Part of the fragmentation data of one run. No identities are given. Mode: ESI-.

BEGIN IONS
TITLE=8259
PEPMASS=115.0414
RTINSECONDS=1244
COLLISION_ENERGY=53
91.9736 999
70.1395 760
63.0964 776
55.0820 744
END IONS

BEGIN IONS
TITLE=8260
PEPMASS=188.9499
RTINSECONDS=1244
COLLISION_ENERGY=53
133.8184 900
116.1065 823
109.7345 837
100.9876 872
80.9812 999
79.3275 799
56.6886 779
51.4166 729
END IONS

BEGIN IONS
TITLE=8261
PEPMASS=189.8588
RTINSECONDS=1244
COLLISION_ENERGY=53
154.2165 999
132.5359 941
132.1922 983
115.7417 996
61.6665 962
57.3628 801
51.1951 957
END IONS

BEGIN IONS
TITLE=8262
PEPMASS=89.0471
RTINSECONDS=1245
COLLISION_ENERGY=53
87.0095 733
71.0140 999
END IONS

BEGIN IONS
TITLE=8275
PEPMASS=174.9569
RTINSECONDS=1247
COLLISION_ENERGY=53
174.9568 98
146.9624 999
118.9676 717
90.9721 373
END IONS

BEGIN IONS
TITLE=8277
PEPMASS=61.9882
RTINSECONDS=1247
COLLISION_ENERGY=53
61.9882 999
END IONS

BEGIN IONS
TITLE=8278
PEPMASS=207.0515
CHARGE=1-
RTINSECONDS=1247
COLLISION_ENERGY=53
95.4052 907
91.9744 999
70.4856 667
66.9274 743
52.2076 708
END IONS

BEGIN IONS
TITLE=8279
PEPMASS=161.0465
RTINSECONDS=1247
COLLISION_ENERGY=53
133.0506 957
82.2767 823
80.3684 851
79.4723 825
73.0298 999
71.7645 827
56.8654 786
52.3826 737
END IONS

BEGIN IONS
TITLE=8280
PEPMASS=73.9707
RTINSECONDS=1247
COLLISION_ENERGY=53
68.8124 858
67.3978 863
67.3148 836
66.7281 805
65.8229 881
64.8781 794
63.9500 964
61.9584 792
61.5988 999
60.5970 992
55.7780 986
54.6119 956
54.4328 847
52.9851 844
52.7332 848
51.3917 894
51.3716 831
50.7053 784
END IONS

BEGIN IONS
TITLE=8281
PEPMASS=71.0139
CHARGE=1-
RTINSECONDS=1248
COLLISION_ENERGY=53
71.0138 999
END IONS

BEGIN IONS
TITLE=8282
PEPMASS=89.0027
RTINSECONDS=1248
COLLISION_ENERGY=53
87.0093 763
72.9932 193
71.0140 999
END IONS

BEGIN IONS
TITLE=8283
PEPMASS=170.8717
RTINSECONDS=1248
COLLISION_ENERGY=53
108.1714 828
101.0967 974
83.7526 999
79.2747 998
END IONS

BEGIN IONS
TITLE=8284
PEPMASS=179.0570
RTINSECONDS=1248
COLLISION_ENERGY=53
122.8954 983
117.0488 860
57.9753 999
52.0106 798
END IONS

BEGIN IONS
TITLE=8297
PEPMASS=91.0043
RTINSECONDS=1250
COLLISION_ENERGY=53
69.4290 901
69.2120 999
60.4077 982
54.2362 791
53.4267 771
52.4265 691
50.0618 874
END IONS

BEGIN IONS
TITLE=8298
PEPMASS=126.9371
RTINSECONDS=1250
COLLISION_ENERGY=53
117.0727 174
94.1956 184
86.4082 163
82.9466 999
75.1885 155
66.5895 155
60.5706 159
53.5748 141
END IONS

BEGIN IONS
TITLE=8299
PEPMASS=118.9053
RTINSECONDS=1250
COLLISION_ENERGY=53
81.8635 920
71.3327 908
70.6681 999
63.9003 971
60.9665 968
60.6352 876
END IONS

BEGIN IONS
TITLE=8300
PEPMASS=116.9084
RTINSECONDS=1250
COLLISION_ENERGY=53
99.9268 999
73.0296 518
67.0841 304
54.9701 251
END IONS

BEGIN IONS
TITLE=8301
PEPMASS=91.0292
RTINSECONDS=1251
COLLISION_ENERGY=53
91.0297 999
74.0738 257
71.8382 294
69.7787 252
66.1312 260
56.7438 264
54.9755 353
END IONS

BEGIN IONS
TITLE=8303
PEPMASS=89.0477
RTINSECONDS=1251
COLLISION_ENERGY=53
87.0093 685
71.0140 999
END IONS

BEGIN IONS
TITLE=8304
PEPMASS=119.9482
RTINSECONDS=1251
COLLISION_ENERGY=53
71.1310 166
61.9882 999
60.3147 174
END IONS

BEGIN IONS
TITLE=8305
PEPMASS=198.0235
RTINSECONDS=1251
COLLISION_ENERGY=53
179.5324 769
167.1436 777
150.4888 735
101.4124 796
88.7297 662
86.5023 724
67.6320 584
66.7465 713
63.9623 999
61.6730 667
56.9287 749
55.3817 645
54.1306 551
END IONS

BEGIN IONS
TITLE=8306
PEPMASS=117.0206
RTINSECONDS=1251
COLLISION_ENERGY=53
99.9269 999
73.0297 384
64.2220 301
55.3275 267
END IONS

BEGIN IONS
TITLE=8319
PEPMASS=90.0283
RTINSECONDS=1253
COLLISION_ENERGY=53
90.0284 999
72.0173 63
62.3394 48
56.5516 43
END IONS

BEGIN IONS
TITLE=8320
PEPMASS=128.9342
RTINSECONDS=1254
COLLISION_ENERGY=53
117.5545 254
84.9437 999
65.8581 215
62.2401 217
58.4850 219
56.9405 235
54.1998 197
END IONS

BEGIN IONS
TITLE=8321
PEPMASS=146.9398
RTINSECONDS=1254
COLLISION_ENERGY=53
118.9672 77
90.9716 48
89.0249 65
61.9882 999
END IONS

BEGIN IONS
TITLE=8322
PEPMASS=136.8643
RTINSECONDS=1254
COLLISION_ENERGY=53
136.8640 853
109.9767 221
93.0353 999
71.0308 178
63.9313 198
57.9756 188
56.9437 204
END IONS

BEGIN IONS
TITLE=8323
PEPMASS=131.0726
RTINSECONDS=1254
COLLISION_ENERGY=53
95.3103 999
91.8806 912
61.6752 896
END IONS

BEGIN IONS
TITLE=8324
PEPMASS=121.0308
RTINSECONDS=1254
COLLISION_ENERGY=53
121.0310 999
110.6228 176
77.8309 219
63.7864 170
55.3548 166
51.1495 167
END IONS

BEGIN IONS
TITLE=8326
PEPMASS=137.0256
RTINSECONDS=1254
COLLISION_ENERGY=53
107.9948 195
106.8890 207
93.0356 999
73.8892 173
63.0357 161
END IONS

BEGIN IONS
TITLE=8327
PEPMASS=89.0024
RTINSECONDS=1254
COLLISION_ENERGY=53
87.0093 749
71.0139 999
END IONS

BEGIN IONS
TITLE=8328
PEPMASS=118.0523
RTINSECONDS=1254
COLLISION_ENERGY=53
109.7299 996
76.9414 999
76.0303 880
69.4015 944
END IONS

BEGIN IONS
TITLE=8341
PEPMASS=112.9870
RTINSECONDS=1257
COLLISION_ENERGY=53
108.9567 70
108.7341 69
81.2267 70
80.2320 73
78.3013 85
76.0076 65
68.9958 999
64.8469 69
55.8107 59
END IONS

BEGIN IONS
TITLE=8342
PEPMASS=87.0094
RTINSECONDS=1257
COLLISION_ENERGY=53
87.0093 999
66.5532 235
60.8412 197
58.9847 200
END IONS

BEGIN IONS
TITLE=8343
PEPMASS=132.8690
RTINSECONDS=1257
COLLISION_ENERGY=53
132.8690 999
130.3248 99
124.7912 88
89.9154 83
83.4464 95
69.2256 84
60.4786 87
END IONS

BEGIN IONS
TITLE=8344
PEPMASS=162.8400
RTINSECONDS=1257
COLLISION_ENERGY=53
162.8403 999
108.1024 160
91.9760 147
63.9070 126
56.0448 130
END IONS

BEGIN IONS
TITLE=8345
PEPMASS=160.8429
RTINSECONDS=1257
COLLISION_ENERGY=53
160.8429 999
146.4411 183
118.8904 186
93.6792 184
91.9731 194
61.4575 146
60.4699 145
END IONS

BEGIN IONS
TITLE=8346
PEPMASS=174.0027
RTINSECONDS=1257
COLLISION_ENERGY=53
117.1193 54
76.2060 57
68.5678 50
61.9882 999
END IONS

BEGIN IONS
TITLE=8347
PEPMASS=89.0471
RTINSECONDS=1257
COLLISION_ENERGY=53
87.0094 674
72.9933 197
71.0139 999
END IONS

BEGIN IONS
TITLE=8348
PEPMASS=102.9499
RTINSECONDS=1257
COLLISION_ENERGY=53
73.0298 680
59.0137 999
57.0345 626
END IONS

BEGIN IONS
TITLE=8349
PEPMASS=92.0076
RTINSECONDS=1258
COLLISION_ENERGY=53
83.5600 766
83.5544 870
78.6985 999
61.3239 776
52.3925 931
END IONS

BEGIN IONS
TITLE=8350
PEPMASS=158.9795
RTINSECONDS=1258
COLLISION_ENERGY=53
147.3692 882
138.2215 999
101.4401 908
82.2850 871
70.9418 899
67.5282 761
END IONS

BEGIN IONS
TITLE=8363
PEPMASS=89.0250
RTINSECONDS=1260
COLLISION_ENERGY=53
89.0252 999
87.0096 22
71.0140 40
END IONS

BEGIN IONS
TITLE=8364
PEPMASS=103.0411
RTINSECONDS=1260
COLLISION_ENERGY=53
103.0411 999
73.0299 489
59.0137 843
57.0344 785
END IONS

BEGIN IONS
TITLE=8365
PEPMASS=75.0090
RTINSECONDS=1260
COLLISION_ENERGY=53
75.0090 999
71.3601 95
66.0837 90
64.5916 85
56.1271 95
55.5619 83
END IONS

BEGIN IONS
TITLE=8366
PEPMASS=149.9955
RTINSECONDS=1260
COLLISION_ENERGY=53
149.9953 999
101.5574 730
101.4263 716
80.1714 782
80.1507 748
62.9909 654
END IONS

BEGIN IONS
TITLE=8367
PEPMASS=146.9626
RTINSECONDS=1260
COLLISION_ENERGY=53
118.9678 43
102.9493 47
91.9759 43
89.0250 86
87.9260 47
61.9883 999
END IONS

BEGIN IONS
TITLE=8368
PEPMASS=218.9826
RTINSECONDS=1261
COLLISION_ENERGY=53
171.0276 999
119.1121 688
104.0204 779
94.9133 818
END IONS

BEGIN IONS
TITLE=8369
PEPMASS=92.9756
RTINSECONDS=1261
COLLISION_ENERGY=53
82.8379 999
73.3254 911
END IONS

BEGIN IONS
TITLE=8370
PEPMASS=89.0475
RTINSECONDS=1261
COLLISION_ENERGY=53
87.0093 604
71.0139 999
END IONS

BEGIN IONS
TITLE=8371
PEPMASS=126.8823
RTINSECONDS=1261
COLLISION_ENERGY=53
82.9465 999
58.0065 126
54.3119 152
END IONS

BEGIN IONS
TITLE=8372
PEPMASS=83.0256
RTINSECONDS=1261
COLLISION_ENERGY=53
83.0256 999
80.2752 379
53.0622 275
END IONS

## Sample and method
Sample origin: Rattus norvegicus
Instrument: Thermo Q Exactive Orbitrap
Preparation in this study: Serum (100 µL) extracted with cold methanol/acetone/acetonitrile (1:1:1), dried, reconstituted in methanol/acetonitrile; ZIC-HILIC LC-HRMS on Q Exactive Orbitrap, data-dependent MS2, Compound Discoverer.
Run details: dose: 15 mg/kg/day; time: 3 weeks treatment; treatment: fluoxetine; health: control (group housed); material: serum
Project: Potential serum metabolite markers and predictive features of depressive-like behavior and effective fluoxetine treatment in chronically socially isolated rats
